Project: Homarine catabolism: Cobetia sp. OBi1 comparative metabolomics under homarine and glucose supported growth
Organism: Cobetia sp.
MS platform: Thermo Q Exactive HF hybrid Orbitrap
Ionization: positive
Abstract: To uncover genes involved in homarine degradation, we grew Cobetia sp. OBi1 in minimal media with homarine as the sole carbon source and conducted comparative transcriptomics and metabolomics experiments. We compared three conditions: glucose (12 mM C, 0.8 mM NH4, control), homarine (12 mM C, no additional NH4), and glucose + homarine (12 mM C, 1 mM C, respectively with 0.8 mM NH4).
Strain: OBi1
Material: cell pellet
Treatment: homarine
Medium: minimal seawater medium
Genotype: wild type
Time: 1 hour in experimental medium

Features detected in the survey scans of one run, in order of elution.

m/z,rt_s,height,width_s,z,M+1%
136.475,290,2.8e4,14,-,-
135.650,290,2.7e4,17,-,-
128.071,290,2.5e4,93,-,-
117.111,290,1.2e4,11,-,-
109.101,290,1.1e4,19,-,-
135.097,291,6.7e4,38,-,-
162.009,291,4.3e4,25,-,-
436.085,291,3.5e4,16,-,-
347.150,291,2.7e4,24,-,-
103.956,291,2.2e4,33,-,-
101.108,291,1.6e4,24,-,-
540.066,291,1.6e4,23,-,-
116.144,291,1.4e4,24,-,-
252.939,291,1.3e4,19,-,-
145.097,291,1.2e4,24,-,-
128.143,291,1.0e4,69,-,-
384.358,291,9.0e3,9,-,-
398.994,292,6.5e4,27,-,-
444.095,292,3.7e4,24,-,-
237.911,292,3.0e4,25,-,-
133.134,292,2.6e4,32,-,-
239.010,292,2.5e4,19,-,-
304.986,292,1.7e4,20,-,-
148.112,292,1.6e4,14,-,-
272.258,292,1.5e4,22,-,-
150.027,292,1.4e4,17,-,-
101.079,292,1.3e4,19,-,-
488.991,292,1.3e4,6,-,-
318.300,292,1.3e4,14,-,-
172.152,292,1.3e4,18,-,-
152.107,292,1.2e4,13,-,-
294.951,292,1.2e4,22,-,-
174.185,292,1.0e4,19,-,-
215.088,292,8.6e3,6,-,-
67.030,292,8.0e3,15,-,-
139.098,293,4.1e4,8,-,-
186.185,293,2.0e4,29,-,-
473.396,293,1.7e4,16,-,-
135.054,293,1.5e4,17,-,-
68.050,293,1.1e4,63,-,-
304.175,293,9.8e3,13,-,-
123.081,294,1.8e4,34,-,-
165.139,294,9.9e3,6,-,-
354.939,294,9.5e3,11,-,-
111.081,294,9.2e3,15,-,-
318.191,294,8.5e3,16,-,-
391.027,295,2.9e4,29,-,-
158.044,295,1.4e4,19,-,-
151.092,295,9.7e3,10,-,-
336.326,295,9.3e3,13,-,-
135.913,295,8.8e3,8,-,-
120.091,295,8.8e3,14,-,-
90.055,295,8.3e3,14,-,-
521.097,295,5.6e4,19,-,-
121.084,295,2.9e4,24,-,-
526.082,295,2.1e4,13,-,-
370.963,295,1.5e4,23,-,-
171.138,295,1.4e4,17,-,-
241.008,295,1.4e4,12,-,-
225.207,297,6.1e4,86,1,19
368.097,297,1.5e4,28,-,-
168.123,297,1.1e4,23,-,-
200.237,297,1.0e4,5,-,-
144.081,298,2.3e4,31,-,-
430.036,298,1.6e4,13,-,-
250.942,298,1.5e4,19,-,-
195.088,298,1.1e4,15,-,-
123.081,298,1.0e4,4,-,-
343.154,298,8.5e3,8,-,-
582.401,298,8.1e3,7,-,-
208.181,298,8.1e3,10,-,-
154.123,298,7.6e3,5,-,-
167.090,299,5.3e4,26,-,-
164.007,299,1.9e4,23,-,-
142.086,299,9.5e3,8,-,-
315.166,299,2.4e4,19,-,-
173.130,299,2.0e4,17,-,-
335.978,299,2.0e4,27,-,-
167.082,299,1.9e4,24,-,-
130.966,299,1.4e4,14,-,-
315.301,299,1.4e4,29,-,-
291.272,299,1.2e4,16,-,-
169.097,299,1.1e4,12,-,-
399.972,299,1.1e4,10,-,-
218.211,299,9.3e3,7,-,-
107.967,299,8.9e3,14,-,-
187.144,299,8.6e3,11,-,-
139.098,300,5.7e4,14,-,-
103.055,300,2.8e4,19,-,-
250.051,300,2.3e4,32,-,-
100.040,300,1.4e4,17,-,-
388.212,300,1.0e4,11,-,-
233.112,300,9.0e3,13,-,-
185.184,300,8.6e3,7,-,-
128.131,301,7.0e4,23,-,-
339.264,301,4.8e4,42,-,-
324.077,301,3.6e4,38,-,-
279.095,301,3.5e4,21,-,-
136.475,301,1.9e4,5,-,-
123.080,301,1.3e4,7,-,-
